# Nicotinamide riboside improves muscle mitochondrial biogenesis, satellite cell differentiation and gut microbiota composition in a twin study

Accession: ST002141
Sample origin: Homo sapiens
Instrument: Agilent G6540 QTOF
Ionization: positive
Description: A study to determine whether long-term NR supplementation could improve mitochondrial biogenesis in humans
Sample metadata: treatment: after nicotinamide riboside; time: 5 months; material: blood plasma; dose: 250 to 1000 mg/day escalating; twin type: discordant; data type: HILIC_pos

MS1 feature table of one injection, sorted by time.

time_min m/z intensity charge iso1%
0.10 294.253 6.3e2 - -
0.10 426.372 4.3e2 - -
0.10 393.319 4.2e2 - -
0.12 227.211 4.8e2 - -
0.13 199.130 1.2e3 - -
0.13 392.289 4.2e2 - -
0.14 542.425 4.0e2 - -
0.15 237.233 8.7e2 - -
0.15 346.131 5.2e2 - -
0.15 272.257 5.2e2 - -
0.15 235.132 4.9e2 - -
0.15 732.547 4.4e2 - -
0.16 79.989 5.8e2 - -
0.17 199.179 5.6e2 - -
0.17 396.332 4.9e2 - -
0.17 202.179 4.4e2 - -
0.17 139.052 3.9e2 - -
0.18 183.147 3.7e2 - -
0.19 280.237 6.0e2 - -
0.19 197.129 5.4e2 - -
0.19 300.206 5.0e2 - -
0.19 152.102 4.5e2 - -
0.20 243.209 5.8e2 - -
0.20 629.501 4.6e2 - -
0.22 239.151 1.0e3 - -
0.22 440.356 5.0e2 - -
0.22 244.261 4.8e2 - -
0.22 169.086 3.7e2 - -
0.23 227.173 2.0e3 - -
0.23 659.511 7.1e2 - -
0.23 528.412 6.1e2 - -
0.23 127.086 4.1e2 - -
0.24 272.230 8.3e2 - -
0.24 410.349 6.1e2 - -
0.24 62.929 5.3e2 - -
0.24 92.933 5.2e2 - -
0.24 356.076 5.1e2 - -
0.24 454.369 4.4e2 - -
0.24 165.111 3.7e2 - -
0.25 214.181 7.9e2 - -
0.25 209.166 4.3e2 - -
0.26 408.330 5.8e2 - -
0.26 300.201 5.3e2 - -
0.26 711.211 5.0e2 - -
0.26 153.102 4.6e2 - -
0.26 340.262 4.2e2 - -
0.26 141.103 4.2e2 - -
0.26 484.395 3.9e2 - -
0.26 143.154 3.9e2 - -
0.26 171.102 3.7e2 - -
0.27 167.119 6.4e2 - -
0.27 234.098 4.9e2 - -
0.27 313.329 3.9e2 - -
0.28 453.339 4.1e2 - -
0.29 199.181 6.1e2 - -
0.29 306.280 3.8e2 - -
0.30 181.170 7.3e2 - -
0.30 155.118 5.8e2 - -
0.30 498.399 5.8e2 - -
0.31 337.327 5.6e2 - -
0.31 156.138 5.1e2 - -
0.31 230.176 4.9e2 - -
0.31 196.143 4.8e2 - -
0.31 74.096 4.8e2 - -
0.31 398.372 4.7e2 - -
0.31 226.122 4.3e2 - -
0.31 169.085 4.3e2 - -
0.33 210.161 6.5e2 - -
0.33 156.112 6.2e2 - -
0.33 484.409 6.0e2 - -
0.33 251.155 5.9e2 - -
0.33 197.128 4.9e2 - -
0.33 164.142 4.6e2 - -
0.33 645.502 3.8e2 - -
0.34 378.329 6.7e2 - -
0.34 152.116 3.9e2 - -
0.35 277.199 5.7e2 - -
0.35 372.346 4.6e2 - -
0.35 272.229 4.4e2 - -
0.35 133.078 4.3e2 - -
0.36 239.081 6.5e2 - -
0.36 256.263 6.3e2 - -
0.36 547.397 5.1e2 - -
0.37 385.353 6.5e2 - -
0.37 169.131 4.5e2 - -
0.37 372.278 4.0e2 - -
0.37 248.093 3.8e2 - -
0.38 688.519 6.4e2 - -
0.38 365.345 6.2e2 - -
0.38 200.200 5.4e2 - -
0.38 244.264 5.1e2 - -
0.39 409.373 1.0e3 - -
0.39 211.168 6.2e2 - -
0.39 528.425 5.0e2 - -
0.39 214.184 4.7e2 - -
0.40 239.149 9.3e2 - -
0.40 213.195 5.9e2 - -
0.40 172.170 5.6e2 - -
0.40 334.304 4.7e2 - -
0.41 213.145 6.1e2 - -
0.42 1192.796 1.9e3 - -
0.42 484.404 6.0e2 - -
0.43 543.444 2.0e3 - -
0.43 896.768 1.9e3 - -
0.43 501.396 1.7e3 - -
0.43 529.425 1.6e3 - -
0.44 367.335 2.2e3 - -
0.44 874.783 2.2e3 - -
0.44 898.781 2.0e3 - -
0.44 846.751 1.5e3 - -
0.44 900.795 1.5e3 - -
0.45 385.347 1.7e3 - -
0.45 618.336 1.5e3 - -
0.46 435.346 2.0e3 - -
0.46 620.340 1.6e3 - -
0.46 378.323 1.5e3 - -
0.46 300.205 1.3e3 - -
0.46 337.143 1.1e3 - -
0.47 368.243 2.0e3 - -
0.47 357.206 1.8e3 - -
0.47 293.210 1.8e3 - -
0.47 541.452 1.8e3 - -
0.47 634.454 1.7e3 - -
0.47 493.388 1.7e3 - -
0.47 363.311 1.7e3 - -
0.47 225.186 1.5e3 - -
0.47 572.442 1.1e3 - -
0.48 498.401 1.5e3 - -
0.48 644.494 1.5e3 - -
0.48 628.501 1.4e3 - -
0.48 59.060 1.4e3 - -
0.48 331.191 9.6e2 - -
0.49 359.223 2.0e3 - -
0.49 752.374 1.5e3 - -
0.49 335.221 1.5e3 - -
0.49 178.159 1.0e3 - -
0.49 355.188 1.0e3 - -
0.50 428.336 1.5e3 - -
0.50 565.566 1.0e3 - -
0.51 226.159 1.8e3 - -
0.51 810.414 1.4e3 - -
0.51 373.200 1.3e3 - -
0.51 566.284 1.3e3 - -
0.51 882.435 1.2e3 - -
0.51 638.337 1.1e3 - -
0.52 473.326 1.6e3 - -
0.52 754.383 1.3e3 - -
0.52 123.097 1.2e3 - -
0.52 409.372 1.0e3 - -
0.52 391.284 1.0e3 - -
0.52 580.300 7.8e2 - -
0.52 351.329 7.8e2 - -
0.53 111.117 2.2e3 - -
0.53 540.447 1.9e3 - -
0.53 666.336 1.9e3 - -
0.53 940.472 1.5e3 - -
0.53 433.329 1.4e3 - -
0.53 1012.495 1.3e3 - -
0.53 840.422 1.3e3 - -
0.53 710.361 1.3e3 - -
0.53 1070.534 1.1e3 - -
0.53 824.404 8.1e2 - -
0.54 796.398 2.0e3 1 47
0.54 898.461 1.7e3 - -
0.54 148.112 1.6e3 - -
0.54 884.446 1.4e3 1 53
0.54 559.274 1.3e3 - -
0.54 447.310 1.2e3 - -
0.54 826.411 1.2e3 - -
0.54 1056.523 1.1e3 1 57
0.54 168.123 1.1e3 - -
0.54 125.091 9.5e2 - -
0.54 242.175 8.8e2 - -
0.54 322.283 8.7e2 - -
0.54 1200.596 8.6e2 - -
0.54 410.252 8.3e2 - -
0.54 1186.583 7.6e2 - -
0.54 883.436 7.0e2 - -
0.55 1028.524 1.9e3 - -
0.55 339.189 1.8e3 - -
0.55 926.460 1.8e3 1 55
0.55 257.222 1.4e3 - -
0.55 970.480 1.4e3 - -
0.55 1014.506 1.3e3 - -
0.55 1158.586 1.2e3 - -
0.55 1026.512 1.0e3 - -
0.55 128.107 8.9e2 - -
0.55 137.115 8.7e2 - -
0.55 1142.562 8.7e2 - -
0.55 896.449 7.4e2 - -
0.55 956.472 6.1e2 - -
0.55 585.475 5.7e2 - -
0.56 239.080 1.8e3 - -
0.56 518.360 1.5e3 - -
0.56 1100.547 1.1e3 - -
0.56 825.418 9.5e2 - -
0.56 601.472 6.6e2 - -
0.56 955.470 5.1e2 - -
0.57 312.326 1.8e3 - -
0.57 319.130 1.7e3 - -
0.57 530.281 1.4e3 - -
0.57 214.254 1.4e3 - -
0.57 239.153 1.0e3 - -
0.57 356.192 9.6e2 - -
0.58 351.218 1.7e3 - -
0.58 842.403 1.1e3 - -
0.58 479.202 1.0e3 - -
0.58 737.357 8.0e2 - -
0.58 986.499 6.3e2 - -
0.58 659.515 5.1e2 - -
0.59 97.065 1.5e3 - -
0.59 532.298 1.2e3 - -
0.59 55.054 1.1e3 - -
0.59 162.128 1.1e3 - -
0.59 155.118 9.9e2 - -
0.59 434.208 7.6e2 - -
0.59 1418.718 6.1e2 - -
0.59 309.300 5.5e2 - -
0.59 928.469 5.5e2 - -
0.59 862.436 5.1e2 - -
0.60 331.129 1.6e3 - -
0.60 451.426 1.6e3 - -
0.60 212.166 9.4e2 - -
0.60 648.237 6.6e2 - -
0.60 365.346 5.2e2 - -
0.60 176.145 4.9e2 - -
0.60 171.149 4.3e2 - -
0.61 278.191 2.1e3 - -
0.61 417.234 1.1e3 - -
0.61 195.150 8.5e2 - -
0.61 195.186 7.8e2 - -
0.61 164.144 5.6e2 - -
0.61 213.196 4.8e2 - -
0.62 182.191 1.7e3 - -
0.62 244.193 1.6e3 - -
0.62 699.405 1.3e3 - -
0.62 324.135 1.2e3 - -
0.62 170.120 9.1e2 - -
0.62 710.207 7.2e2 - -
0.62 999.504 4.9e2 - -
0.62 152.116 4.0e2 - -
0.63 631.237 2.2e3 - -
0.63 647.234 1.6e3 - -
0.63 700.570 1.6e3 - -
0.63 182.154 1.1e3 - -
0.63 239.148 9.7e2 - -
0.63 369.349 9.0e2 - -
0.63 141.103 6.5e2 - -
0.63 529.212 6.4e2 - -
0.63 440.371 4.9e2 - -
0.63 168.175 4.7e2 - -
0.64 200.164 1.7e3 - -
0.64 123.116 1.4e3 - -
0.64 126.091 1.1e3 - -
0.64 154.086 9.2e2 - -
0.64 129.102 9.1e2 - -
0.64 672.529 6.7e2 - -
0.64 214.180 5.2e2 - -
0.65 902.697 2.1e3 1 43
0.65 169.098 2.0e3 - -
0.65 276.196 1.7e3 - -
0.65 226.217 1.7e3 - -
0.65 599.250 1.5e3 - -
0.65 900.682 1.3e3 - -
0.65 194.119 1.0e3 - -
0.65 358.091 5.4e2 - -
0.67 300.288 1.7e3 - -
0.68 454.388 1.4e3 - -
0.69 166.063 1.3e3 - -
0.70 322.180 1.7e3 - -
0.70 496.339 8.3e2 - -
0.71 126.092 1.9e3 - -
0.71 344.229 1.9e3 - -
0.71 1583.149 1.7e3 1 139
0.72 1511.117 1.7e3 - -
0.72 89.060 9.1e2 - -
0.72 852.609 7.2e2 - -
0.72 182.153 6.9e2 - -
0.73 464.386 2.0e3 - -
0.73 855.560 1.7e3 - -
0.73 860.599 1.6e3 - -
0.73 1482.088 1.4e3 1 80
0.73 850.594 1.2e3 1 57
0.73 738.543 1.1e3 - -
0.73 868.603 8.7e2 - -
0.73 203.064 6.9e2 - -
0.74 848.565 1.8e3 1 33
0.74 866.591 1.4e3 1 57
0.74 194.119 7.9e2 - -
0.74 569.298 6.6e2 - -
0.74 875.577 6.4e2 - -
0.75 1522.088 1.6e3 1 94
0.75 555.363 1.0e3 - -
0.75 1598.141 8.2e2 - -
0.75 864.569 7.4e2 - -
0.75 845.531 5.8e2 - -
0.75 880.573 5.3e2 - -
0.75 210.159 4.8e2 - -
0.76 700.528 1.7e3 - -
0.76 300.290 1.5e3 - -
0.76 331.094 1.4e3 - -
0.76 718.570 1.3e3 - -
0.76 702.535 1.1e3 - -
0.76 391.283 8.5e2 - -
0.76 1499.081 6.4e2 - -
0.77 244.191 1.5e3 - -
0.77 738.509 1.5e3 - -
0.77 872.561 1.1e3 - -
0.77 860.529 4.7e2 - -
0.77 351.330 4.5e2 - -
0.78 139.050 2.2e3 - -
0.78 441.790 1.9e3 2 68
0.78 532.439 1.4e3 1 52
0.78 301.119 1.4e3 - -
0.78 882.574 1.2e3 1 66
0.78 164.074 1.1e3 - -
0.78 200.165 9.3e2 - -
0.78 150.128 8.9e2 - -
0.78 802.530 7.4e2 - -
0.78 312.156 7.1e2 - -
0.78 823.633 7.1e2 - -
0.78 569.305 6.9e2 - -
0.78 827.585 6.3e2 - -
0.78 178.159 4.7e2 - -
0.79 664.457 1.9e3 1 29
0.79 192.139 1.7e3 - -
0.79 718.539 1.5e3 - -
0.79 688.454 1.2e3 - -
0.79 213.101 1.0e3 - -
0.79 665.457 7.5e2 - -
0.79 157.135 7.2e2 - -
0.79 289.293 6.5e2 - -
0.79 428.376 6.5e2 - -
0.79 175.150 6.1e2 - -
0.79 868.533 5.7e2 - -
0.79 195.187 5.0e2 - -
0.79 795.365 4.6e2 - -
0.80 332.263 1.2e3 - -
0.80 282.279 9.6e2 - -
0.80 199.129 8.2e2 - -
0.80 364.248 6.6e2 - -
0.80 154.159 6.2e2 - -
0.80 616.251 5.9e2 - -
0.80 369.350 4.5e2 - -
0.81 515.413 1.2e3 1 52
0.81 311.314 1.2e3 - -
0.81 186.185 1.0e3 - -
0.81 110.060 8.1e2 - -
0.81 230.176 7.3e2 - -
0.81 154.123 6.4e2 - -
0.81 727.548 6.2e2 - -
0.81 599.248 4.7e2 - -
0.81 659.514 4.5e2 - -
0.81 665.245 4.3e2 - -
0.82 308.295 1.8e3 - -
0.82 636.425 1.6e3 - -
0.82 227.170 1.3e3 - -
0.82 58.065 7.7e2 - -
0.82 565.566 7.2e2 - -
0.82 257.221 6.4e2 - -
0.82 898.580 4.3e2 - -
0.82 599.252 4.1e2 - -
0.83 386.290 1.7e3 - -
0.83 633.255 1.5e3 - -
0.83 257.175 1.3e3 - -
0.83 86.060 1.3e3 - -
0.83 181.135 1.1e3 - -
0.83 425.366 1.0e3 - -
0.83 660.422 7.7e2 - -
0.83 128.070 6.2e2 - -
0.83 822.630 5.8e2 - -
0.83 337.324 5.5e2 - -
0.83 538.538 5.4e2 - -
0.83 172.098 5.2e2 - -
0.83 617.258 4.6e2 - -
0.83 206.190 4.2e2 - -
0.84 207.076 2.1e3 - -
0.84 870.548 1.3e3 1 49
0.84 682.365 1.2e3 - -
0.84 322.283 9.1e2 - -
0.84 250.180 8.7e2 - -
0.84 109.076 8.1e2 - -
0.84 237.233 7.1e2 - -
0.84 678.476 6.4e2 - -
0.84 365.344 5.2e2 - -
0.85 172.134 2.0e3 - -
0.85 490.353 1.7e3 1 50
0.85 340.355 6.9e2 - -
0.85 213.140 6.8e2 - -
0.85 283.199 5.9e2 - -
0.86 350.326 2.1e3 - -
0.86 288.290 1.8e3 - -
0.86 223.117 1.7e3 - -
0.86 483.409 1.5e3 - -
0.86 182.154 7.0e2 - -
0.86 384.276 6.9e2 - -
0.86 131.162 6.4e2 - -
0.86 634.256 5.6e2 - -
0.86 862.542 5.6e2 - -
0.86 583.379 5.5e2 - -
